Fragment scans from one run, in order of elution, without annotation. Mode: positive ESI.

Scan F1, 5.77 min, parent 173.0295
TALL, > 30 %: 173.033

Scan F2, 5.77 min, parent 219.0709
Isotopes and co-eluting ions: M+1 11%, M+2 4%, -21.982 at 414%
TALL, > 30 %: 62.982, 62.987, 70.063, 156.100, 160.063

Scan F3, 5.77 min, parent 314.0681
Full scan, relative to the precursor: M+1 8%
TALL, > 30 %: 173.033
SHORT, ≤ 10 %: 120.000, 164.018

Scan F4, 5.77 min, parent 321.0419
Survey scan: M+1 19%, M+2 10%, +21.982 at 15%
TALL, > 30 %: 180.007
MEDIUM, 10–30 %: 84.048, 98.057, 120.002, 130.046, 135.980, 146.060, 164.025, 164.033

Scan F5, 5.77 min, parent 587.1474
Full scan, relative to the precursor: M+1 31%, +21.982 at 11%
TALL, > 30 %: 305.070, 446.110
MEDIUM, 10–30 %: 164.033

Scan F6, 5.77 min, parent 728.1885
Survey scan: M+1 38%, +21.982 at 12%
TALL, > 30 %: 446.113
MEDIUM, 10–30 %: 587.135, 728.196
SHORT, ≤ 10 %: 164.029, 305.075, 609.157

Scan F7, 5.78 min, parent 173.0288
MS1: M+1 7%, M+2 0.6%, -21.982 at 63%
TALL, > 30 %: 173.023, 173.038

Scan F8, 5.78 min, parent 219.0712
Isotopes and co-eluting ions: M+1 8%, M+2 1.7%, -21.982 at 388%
TALL, > 30 %: 62.983

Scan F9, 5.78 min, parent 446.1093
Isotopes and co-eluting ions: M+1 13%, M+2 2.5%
TALL, > 30 %: 164.031
MEDIUM, 10–30 %: 305.075
SHORT, ≤ 10 %: 120.005

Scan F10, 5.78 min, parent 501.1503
TALL, > 30 %: 219.073
MEDIUM, 10–30 %: 164.031, 305.073, 360.111
SHORT, ≤ 10 %: 173.023, 188.993, 358.987, 360.036, 382.048, 501.156

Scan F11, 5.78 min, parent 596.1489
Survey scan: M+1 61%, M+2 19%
TALL, > 30 %: 455.115
MEDIUM, 10–30 %: 314.070
SHORT, ≤ 10 %: 164.034, 173.029, 305.063, 305.090, 446.110, 461.028, 461.067

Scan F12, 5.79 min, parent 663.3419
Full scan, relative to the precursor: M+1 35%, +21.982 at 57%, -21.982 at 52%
TALL, > 30 %: 663.347
SHORT, ≤ 10 %: 164.022, 164.033, 173.049, 235.044, 314.072, 323.066, 455.100, 564.286, 661.300

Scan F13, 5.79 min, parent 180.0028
TALL, > 30 %: 41.038

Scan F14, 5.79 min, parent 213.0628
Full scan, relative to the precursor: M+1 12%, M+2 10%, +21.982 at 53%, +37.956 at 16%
TALL, > 30 %: 96.732

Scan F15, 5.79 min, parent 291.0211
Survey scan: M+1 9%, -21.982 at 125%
TALL, > 30 %: 198.973
SHORT, ≤ 10 %: 124.943, 137.020, 190.032

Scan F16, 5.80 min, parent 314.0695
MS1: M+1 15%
TALL, > 30 %: 173.031
SHORT, ≤ 10 %: 120.003, 164.022

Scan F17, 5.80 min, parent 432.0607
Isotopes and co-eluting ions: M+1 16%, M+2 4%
TALL, > 30 %: 198.973, 291.019
MEDIUM, 10–30 %: 164.029
SHORT, ≤ 10 %: 74.064, 120.064, 164.923, 220.948, 220.963, 273.011, 340.033

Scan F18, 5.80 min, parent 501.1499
TALL, > 30 %: 219.075, 360.113
MEDIUM, 10–30 %: 164.023, 360.089
SHORT, ≤ 10 %: 173.029, 189.002, 291.012, 305.057, 305.075, 457.113

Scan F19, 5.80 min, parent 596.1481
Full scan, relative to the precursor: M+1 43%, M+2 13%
TALL, > 30 %: 455.106
MEDIUM, 10–30 %: 314.067
SHORT, ≤ 10 %: 164.029, 173.029, 173.045, 305.065, 446.100, 461.073

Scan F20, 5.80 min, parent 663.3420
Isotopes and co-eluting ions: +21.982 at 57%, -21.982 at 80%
TALL, > 30 %: 663.346
SHORT, ≤ 10 %: 164.031, 446.100, 462.081, 464.107, 501.152, 564.252, 564.282, 603.101, 661.267

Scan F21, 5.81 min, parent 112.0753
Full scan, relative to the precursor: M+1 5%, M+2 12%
TALL, > 30 %: 55.056

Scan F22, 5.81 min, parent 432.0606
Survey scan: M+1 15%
TALL, > 30 %: 164.027, 198.969, 291.019
SHORT, ≤ 10 %: 74.057, 120.003, 120.061, 173.023, 220.955, 273.011

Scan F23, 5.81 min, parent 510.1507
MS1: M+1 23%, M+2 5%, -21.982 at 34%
TALL, > 30 %: 173.029, 369.102
MEDIUM, 10–30 %: 164.027, 219.077, 314.077
SHORT, ≤ 10 %: 198.962, 291.027, 305.050, 314.052, 510.157

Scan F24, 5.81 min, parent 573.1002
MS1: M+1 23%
TALL, > 30 %: 291.034, 432.064
MEDIUM, 10–30 %: 164.027, 340.015, 362.004, 481.055
SHORT, ≤ 10 %: 173.027, 198.975, 305.080, 430.727

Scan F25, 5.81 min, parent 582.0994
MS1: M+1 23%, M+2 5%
TALL, > 30 %: 441.054, 582.099
MEDIUM, 10–30 %: 164.034, 173.021, 198.975, 291.019, 314.064, 349.011, 370.991, 432.055

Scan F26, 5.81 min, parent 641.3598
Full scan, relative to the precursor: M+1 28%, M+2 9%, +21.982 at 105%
TALL, > 30 %: 641.353
MEDIUM, 10–30 %: 354.181, 453.249, 524.279, 524.299
SHORT, ≤ 10 %: 164.031, 283.141, 285.162, 374.032, 496.310

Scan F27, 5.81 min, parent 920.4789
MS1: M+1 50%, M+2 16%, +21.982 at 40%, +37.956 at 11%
TALL, > 30 %: 920.480
SHORT, ≤ 10 %: 164.040, 860.165, 917.579, 917.605

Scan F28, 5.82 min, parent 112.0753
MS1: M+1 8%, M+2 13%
TALL, > 30 %: 95.062

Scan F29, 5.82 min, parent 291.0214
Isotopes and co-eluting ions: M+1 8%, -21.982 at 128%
TALL, > 30 %: 198.972
SHORT, ≤ 10 %: 124.937, 137.018

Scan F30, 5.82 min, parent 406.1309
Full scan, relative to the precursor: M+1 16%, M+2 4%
TALL, > 30 %: 406.136
MEDIUM, 10–30 %: 305.085, 388.109, 388.128
SHORT, ≤ 10 %: 164.031, 203.044, 208.066, 226.058, 226.075, 244.076

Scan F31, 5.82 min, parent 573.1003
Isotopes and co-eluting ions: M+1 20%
TALL, > 30 %: 291.017, 432.059, 573.109
MEDIUM, 10–30 %: 164.025, 198.970, 340.018, 361.990
SHORT, ≤ 10 %: 305.060, 339.997, 529.085

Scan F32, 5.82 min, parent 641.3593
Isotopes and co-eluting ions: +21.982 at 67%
TALL, > 30 %: 453.246, 641.353
MEDIUM, 10–30 %: 354.191, 524.273
SHORT, ≤ 10 %: 164.032, 179.994, 285.169, 425.225, 455.103, 496.279

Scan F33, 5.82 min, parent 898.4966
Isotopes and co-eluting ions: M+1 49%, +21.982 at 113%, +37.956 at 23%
TALL, > 30 %: 641.364, 710.354, 710.384, 781.445
MEDIUM, 10–30 %: 473.252, 611.280, 611.315, 641.417, 692.346, 692.369

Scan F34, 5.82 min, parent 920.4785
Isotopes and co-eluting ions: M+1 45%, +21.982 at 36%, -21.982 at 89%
TALL, > 30 %: 920.485
SHORT, ≤ 10 %: 898.499, 898.529, 898.546, 917.580, 917.592, 917.639, 917.665

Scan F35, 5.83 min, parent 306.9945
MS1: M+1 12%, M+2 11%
TALL, > 30 %: 119.994, 164.029, 166.081, 176.128, 214.926

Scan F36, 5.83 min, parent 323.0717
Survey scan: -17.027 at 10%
TALL, > 30 %: 173.031
MEDIUM, 10–30 %: 98.977, 162.114, 182.002, 191.046

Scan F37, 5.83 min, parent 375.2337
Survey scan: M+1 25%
TALL, > 30 %: 70.062, 157.111, 210.161, 219.075, 225.169, 225.182, 242.190, 270.193, 358.193, 375.234

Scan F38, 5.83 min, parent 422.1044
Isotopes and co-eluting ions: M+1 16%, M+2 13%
TALL, > 30 %: 164.025, 164.038, 173.027, 198.970, 291.012, 325.132, 325.150

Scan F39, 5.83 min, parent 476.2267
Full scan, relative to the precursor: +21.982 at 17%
TALL, > 30 %: 101.064, 101.080, 120.001, 146.060, 154.060, 158.099, 164.027, 173.032, 174.052, 174.069

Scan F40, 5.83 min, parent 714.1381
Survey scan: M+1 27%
TALL, > 30 %: 573.129
MEDIUM, 10–30 %: 291.015, 432.041, 446.089, 446.106, 503.022
SHORT, ≤ 10 %: 164.025, 175.116, 179.992, 446.130

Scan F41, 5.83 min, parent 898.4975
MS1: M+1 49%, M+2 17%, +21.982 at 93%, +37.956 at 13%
TALL, > 30 %: 898.491
SHORT, ≤ 10 %: 446.118, 611.319, 641.364, 692.354, 710.388, 781.394, 781.425, 862.483, 880.491

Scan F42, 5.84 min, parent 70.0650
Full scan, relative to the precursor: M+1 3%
TALL, > 30 %: 70.068

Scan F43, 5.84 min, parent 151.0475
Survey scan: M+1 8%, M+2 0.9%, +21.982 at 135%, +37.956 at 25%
TALL, > 30 %: 76.002

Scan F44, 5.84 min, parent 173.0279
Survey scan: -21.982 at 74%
TALL, > 30 %: 98.981

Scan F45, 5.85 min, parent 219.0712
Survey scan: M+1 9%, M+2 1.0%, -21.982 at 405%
TALL, > 30 %: 62.981, 70.061, 146.078, 159.048, 173.081

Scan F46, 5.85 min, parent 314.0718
TALL, > 30 %: 173.031
MEDIUM, 10–30 %: 120.009
SHORT, ≤ 10 %: 164.023, 226.087

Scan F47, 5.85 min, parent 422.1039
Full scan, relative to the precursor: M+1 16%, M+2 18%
TALL, > 30 %: 164.032, 198.966, 238.992, 291.005, 405.188

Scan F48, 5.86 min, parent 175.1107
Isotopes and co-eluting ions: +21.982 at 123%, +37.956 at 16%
TALL, > 30 %: 70.066

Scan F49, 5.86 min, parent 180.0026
TALL, > 30 %: 70.063, 70.069, 78.953

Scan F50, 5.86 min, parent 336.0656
TALL, > 30 %: 62.978, 88.987, 98.980, 104.005, 104.991, 132.985, 160.984, 164.029, 195.003, 214.033

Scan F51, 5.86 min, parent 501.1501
TALL, > 30 %: 219.068, 360.124
MEDIUM, 10–30 %: 164.032, 360.089
SHORT, ≤ 10 %: 250.100, 298.144, 305.060

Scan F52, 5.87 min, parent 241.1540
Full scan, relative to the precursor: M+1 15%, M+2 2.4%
TALL, > 30 %: 58.064, 70.066, 72.080, 84.076, 98.976, 116.070, 124.111, 128.103, 196.092, 196.104

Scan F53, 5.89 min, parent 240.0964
TALL, > 30 %: 113.981, 120.058, 151.040, 152.031, 240.099

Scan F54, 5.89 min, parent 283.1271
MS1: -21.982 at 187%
TALL, > 30 %: 141.980, 152.022, 153.020, 238.098, 283.129
MEDIUM, 10–30 %: 84.047, 86.093, 108.074, 110.070, 112.956

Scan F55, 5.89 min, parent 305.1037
TALL, > 30 %: 120.003, 164.029
MEDIUM, 10–30 %: 62.983
SHORT, ≤ 10 %: 62.987, 174.023, 176.060, 260.071, 260.093

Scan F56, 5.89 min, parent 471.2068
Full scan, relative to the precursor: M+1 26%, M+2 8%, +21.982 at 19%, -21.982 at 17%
TALL, > 30 %: 471.205
MEDIUM, 10–30 %: 358.123
SHORT, ≤ 10 %: 123.048, 243.091, 349.016, 351.143, 351.182, 358.163, 453.198, 454.185

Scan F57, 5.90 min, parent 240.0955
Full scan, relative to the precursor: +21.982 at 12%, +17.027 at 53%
TALL, > 30 %: 70.064, 110.068, 151.042

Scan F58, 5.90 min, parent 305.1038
TALL, > 30 %: 119.998, 164.029, 176.066
MEDIUM, 10–30 %: 62.981, 174.008
SHORT, ≤ 10 %: 260.094, 269.086

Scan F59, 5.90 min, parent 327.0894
TALL, > 30 %: 141.992
MEDIUM, 10–30 %: 111.073, 112.961, 120.000, 174.006, 176.062, 195.088, 238.986, 309.064, 309.076

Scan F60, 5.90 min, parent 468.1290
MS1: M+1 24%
TALL, > 30 %: 164.031, 327.094
MEDIUM, 10–30 %: 120.000, 336.016
SHORT, ≤ 10 %: 62.981, 238.995, 239.012, 283.011, 283.028, 337.068

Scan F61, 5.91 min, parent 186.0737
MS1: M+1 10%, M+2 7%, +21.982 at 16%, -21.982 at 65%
TALL, > 30 %: 56.048, 83.060, 118.992, 127.000

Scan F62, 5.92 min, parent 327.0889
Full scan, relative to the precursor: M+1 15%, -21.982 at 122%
TALL, > 30 %: 141.985
MEDIUM, 10–30 %: 98.980, 118.991, 118.998, 141.997, 164.029, 176.062, 195.084, 206.046, 238.995

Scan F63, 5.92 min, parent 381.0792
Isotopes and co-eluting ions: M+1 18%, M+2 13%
TALL, > 30 %: 90.056, 219.071, 262.074, 308.074, 381.082

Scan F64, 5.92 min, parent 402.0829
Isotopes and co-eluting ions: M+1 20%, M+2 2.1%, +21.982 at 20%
TALL, > 30 %: 164.031
MEDIUM, 10–30 %: 120.005, 200.143, 251.103, 261.076, 261.092, 261.103, 305.060
SHORT, ≤ 10 %: 62.978, 115.013

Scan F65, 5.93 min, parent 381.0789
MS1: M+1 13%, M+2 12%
TALL, > 30 %: 90.059, 129.096, 155.038, 167.999, 182.021, 231.153, 232.983, 263.062, 284.088, 284.097

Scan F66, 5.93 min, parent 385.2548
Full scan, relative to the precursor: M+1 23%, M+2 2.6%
TALL, > 30 %: 70.069, 112.086, 140.085, 175.118, 229.155, 237.124, 237.141, 254.157, 272.165, 349.234

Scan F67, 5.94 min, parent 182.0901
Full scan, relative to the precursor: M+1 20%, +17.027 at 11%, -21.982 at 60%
TALL, > 30 %: 91.055, 95.056, 109.074, 119.049, 123.044, 136.076
MEDIUM, 10–30 %: 40.961, 65.038, 77.040, 82.062

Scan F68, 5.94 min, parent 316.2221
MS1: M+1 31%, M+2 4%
TALL, > 30 %: 100.072
MEDIUM, 10–30 %: 72.043, 84.077, 102.056, 144.108, 171.140, 200.125, 244.195, 298.203, 299.206

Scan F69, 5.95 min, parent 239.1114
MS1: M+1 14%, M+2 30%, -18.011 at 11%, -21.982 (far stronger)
TALL, > 30 %: 56.047, 74.054, 102.056

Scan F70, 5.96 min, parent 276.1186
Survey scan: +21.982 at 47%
TALL, > 30 %: 90.053, 90.061, 132.071

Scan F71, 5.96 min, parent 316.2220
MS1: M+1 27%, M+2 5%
TALL, > 30 %: 100.074, 171.143, 200.135, 316.217
MEDIUM, 10–30 %: 72.040, 144.093, 144.112, 166.064, 256.197

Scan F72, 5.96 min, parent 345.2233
TALL, > 30 %: 70.063, 84.049, 112.087, 141.982, 154.093, 155.079, 164.031, 169.096, 196.063, 328.193

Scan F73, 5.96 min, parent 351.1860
TALL, > 30 %: 60.057, 112.077, 119.998, 128.068, 130.083, 146.021, 170.088, 172.102, 231.140, 231.163

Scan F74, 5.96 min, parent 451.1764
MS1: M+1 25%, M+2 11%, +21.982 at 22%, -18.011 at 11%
TALL, > 30 %: 451.179
MEDIUM, 10–30 %: 70.066, 239.073, 354.126, 354.147, 421.143, 433.170

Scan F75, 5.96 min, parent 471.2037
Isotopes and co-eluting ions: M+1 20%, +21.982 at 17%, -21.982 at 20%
TALL, > 30 %: 471.197
MEDIUM, 10–30 %: 351.160, 358.111
SHORT, ≤ 10 %: 123.052, 128.944, 238.086, 243.096, 329.177, 454.175, 454.196

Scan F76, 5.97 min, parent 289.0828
TALL, > 30 %: 70.066, 71.064, 84.082, 119.997, 120.005, 148.115, 156.039, 164.024, 272.184

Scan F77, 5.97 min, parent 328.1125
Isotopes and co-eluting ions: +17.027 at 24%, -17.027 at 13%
TALL, > 30 %: 150.068, 196.069
SHORT, ≤ 10 %: 141.979

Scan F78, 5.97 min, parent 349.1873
TALL, > 30 %: 84.080, 97.024, 102.093, 126.053, 129.094, 132.075, 164.020, 218.132

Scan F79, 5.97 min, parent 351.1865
TALL, > 30 %: 128.067, 164.029, 210.015, 210.023, 214.104, 231.146, 280.130
MEDIUM, 10–30 %: 60.058, 112.071, 112.083

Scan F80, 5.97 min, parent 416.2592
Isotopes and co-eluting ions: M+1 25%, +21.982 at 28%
TALL, > 30 %: 70.065, 86.093, 129.091, 169.091, 197.101, 253.181, 258.138, 270.191, 399.237, 399.265

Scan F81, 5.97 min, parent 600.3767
TALL, > 30 %: 582.269, 600.376
MEDIUM, 10–30 %: 253.156, 318.064, 415.241

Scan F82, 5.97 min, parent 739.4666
TALL, > 30 %: 357.264, 721.428, 721.451

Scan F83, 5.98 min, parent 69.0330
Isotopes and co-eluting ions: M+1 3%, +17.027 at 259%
TALL, > 30 %: 41.043

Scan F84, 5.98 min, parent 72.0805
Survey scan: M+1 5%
TALL, > 30 %: 42.032, 56.049, 72.083

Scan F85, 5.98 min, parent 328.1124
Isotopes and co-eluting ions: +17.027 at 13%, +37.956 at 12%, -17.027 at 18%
TALL, > 30 %: 196.065
MEDIUM, 10–30 %: 150.061
SHORT, ≤ 10 %: 120.002, 141.982, 142.987, 164.027

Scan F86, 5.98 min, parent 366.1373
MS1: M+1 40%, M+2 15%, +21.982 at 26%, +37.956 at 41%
TALL, > 30 %: 138.053
MEDIUM, 10–30 %: 96.041, 110.067, 126.049, 126.061, 150.061, 168.063, 180.982, 186.041, 202.050

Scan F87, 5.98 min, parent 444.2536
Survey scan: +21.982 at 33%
TALL, > 30 %: 444.248
MEDIUM, 10–30 %: 70.061, 104.066, 157.110, 169.122, 170.145, 171.081, 211.112, 225.110, 257.152

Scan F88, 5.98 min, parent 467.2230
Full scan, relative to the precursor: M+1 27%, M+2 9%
TALL, > 30 %: 115.081, 286.155, 304.153, 321.154, 449.205
MEDIUM, 10–30 %: 102.060, 136.076, 136.085, 140.086, 158.087

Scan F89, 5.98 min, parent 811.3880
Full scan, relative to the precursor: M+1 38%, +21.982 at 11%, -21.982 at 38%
TALL, > 30 %: 811.394
SHORT, ≤ 10 %: 447.099, 767.349

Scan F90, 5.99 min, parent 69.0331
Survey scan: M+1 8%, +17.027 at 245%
TALL, > 30 %: 41.040

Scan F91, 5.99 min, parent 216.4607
TALL, > 30 %: 70.063

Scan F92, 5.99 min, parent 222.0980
TALL, > 30 %: 62.984, 98.060, 98.069, 98.975, 116.072

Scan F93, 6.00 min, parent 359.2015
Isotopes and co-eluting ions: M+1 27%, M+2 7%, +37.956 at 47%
TALL, > 30 %: 59.987, 112.092, 157.140, 158.092, 173.085, 175.109, 175.122, 196.061, 217.953, 222.072

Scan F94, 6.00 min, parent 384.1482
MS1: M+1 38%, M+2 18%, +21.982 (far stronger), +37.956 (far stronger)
TALL, > 30 %: 126.052, 138.056, 144.068, 168.063, 186.080, 204.081
MEDIUM, 10–30 %: 156.071

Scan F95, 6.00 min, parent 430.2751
TALL, > 30 %: 86.096, 104.070, 120.008, 164.018, 164.043, 186.082, 211.151, 239.149, 256.085, 256.188

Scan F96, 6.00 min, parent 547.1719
TALL, > 30 %: 406.126
MEDIUM, 10–30 %: 164.029, 164.043, 406.086, 406.109, 547.180

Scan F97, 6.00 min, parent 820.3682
TALL, > 30 %: 820.365
SHORT, ≤ 10 %: 811.398, 811.490

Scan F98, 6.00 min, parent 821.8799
TALL, > 30 %: 164.022, 164.033, 819.339

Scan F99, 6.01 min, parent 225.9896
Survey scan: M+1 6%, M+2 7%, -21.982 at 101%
TALL, > 30 %: 128.947, 152.088, 209.130

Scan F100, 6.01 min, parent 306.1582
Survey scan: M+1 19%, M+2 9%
TALL, > 30 %: 112.083, 120.000, 175.118
MEDIUM, 10–30 %: 70.062, 158.092, 164.018, 165.038, 174.016

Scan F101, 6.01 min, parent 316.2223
TALL, > 30 %: 70.062, 72.041, 84.083, 100.071, 128.949, 200.127

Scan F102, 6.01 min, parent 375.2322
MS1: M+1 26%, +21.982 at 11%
TALL, > 30 %: 70.066, 112.081, 116.075, 129.105, 199.118, 210.015, 234.153, 245.134, 262.156, 358.199

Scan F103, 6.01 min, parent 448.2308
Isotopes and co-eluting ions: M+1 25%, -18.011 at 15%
TALL, > 30 %: 211.118, 228.148, 360.162, 360.186
MEDIUM, 10–30 %: 141.114, 164.022, 210.017, 221.095, 305.053, 331.199

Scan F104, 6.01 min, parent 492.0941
TALL, > 30 %: 164.033, 210.017, 327.087, 351.059
MEDIUM, 10–30 %: 104.056, 146.014, 327.069, 327.110, 332.694, 343.195

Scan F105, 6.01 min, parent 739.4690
TALL, > 30 %: 739.463
MEDIUM, 10–30 %: 357.258, 567.401, 721.469

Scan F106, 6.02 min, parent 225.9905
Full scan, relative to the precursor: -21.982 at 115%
TALL, > 30 %: 128.949

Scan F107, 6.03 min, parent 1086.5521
TALL, > 30 %: 1086.559
SHORT, ≤ 10 %: 997.472, 1083.180

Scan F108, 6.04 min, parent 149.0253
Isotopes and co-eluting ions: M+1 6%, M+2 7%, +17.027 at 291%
TALL, > 30 %: 57.030, 60.076, 62.985, 65.003, 75.007, 149.028

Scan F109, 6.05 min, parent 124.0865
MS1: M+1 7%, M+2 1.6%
TALL, > 30 %: 42.038, 54.034, 81.043, 82.052, 83.005, 83.055, 96.066, 124.090

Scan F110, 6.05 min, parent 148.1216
TALL, > 30 %: 43.019, 45.026, 45.035, 46.993, 60.077, 60.084, 74.002, 84.042, 85.052, 87.041

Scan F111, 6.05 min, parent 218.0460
TALL, > 30 %: 58.064, 69.994, 70.061, 71.073, 84.077, 85.028, 87.040, 98.976, 112.108, 144.096

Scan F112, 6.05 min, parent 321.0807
TALL, > 30 %: 164.022

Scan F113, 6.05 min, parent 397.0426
TALL, > 30 %: 100.078
MEDIUM, 10–30 %: 146.022, 210.011
SHORT, ≤ 10 %: 72.044, 110.033, 136.058, 146.027, 156.069, 170.104, 180.002

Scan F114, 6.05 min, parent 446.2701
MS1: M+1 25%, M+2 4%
TALL, > 30 %: 164.022, 225.169, 305.058, 305.075, 327.087, 358.207, 375.226, 429.248, 429.265
MEDIUM, 10–30 %: 112.087

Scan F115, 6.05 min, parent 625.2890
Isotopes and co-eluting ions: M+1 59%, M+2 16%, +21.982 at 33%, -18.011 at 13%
TALL, > 30 %: 70.065, 169.098, 258.135, 506.078, 512.185, 512.220, 530.246, 530.275, 582.276

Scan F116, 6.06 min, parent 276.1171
TALL, > 30 %: 86.056, 120.966, 132.078, 170.066

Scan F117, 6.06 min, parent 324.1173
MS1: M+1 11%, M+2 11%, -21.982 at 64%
TALL, > 30 %: 221.026, 265.039, 265.056

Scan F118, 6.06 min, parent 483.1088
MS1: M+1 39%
TALL, > 30 %: 200.036, 296.064

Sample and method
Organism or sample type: Homo sapiens
MS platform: ABI Sciex 6600 TripleTOF
Run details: strain: PLC/PRF/5 (PLC) hepatocellular carcinoma cell line; material: Cultured cells; genotype: wild type; chromatography: HILIC; ACQUITY UPLC BEH Amide (100 x 2.1mm,1.7um)
Study: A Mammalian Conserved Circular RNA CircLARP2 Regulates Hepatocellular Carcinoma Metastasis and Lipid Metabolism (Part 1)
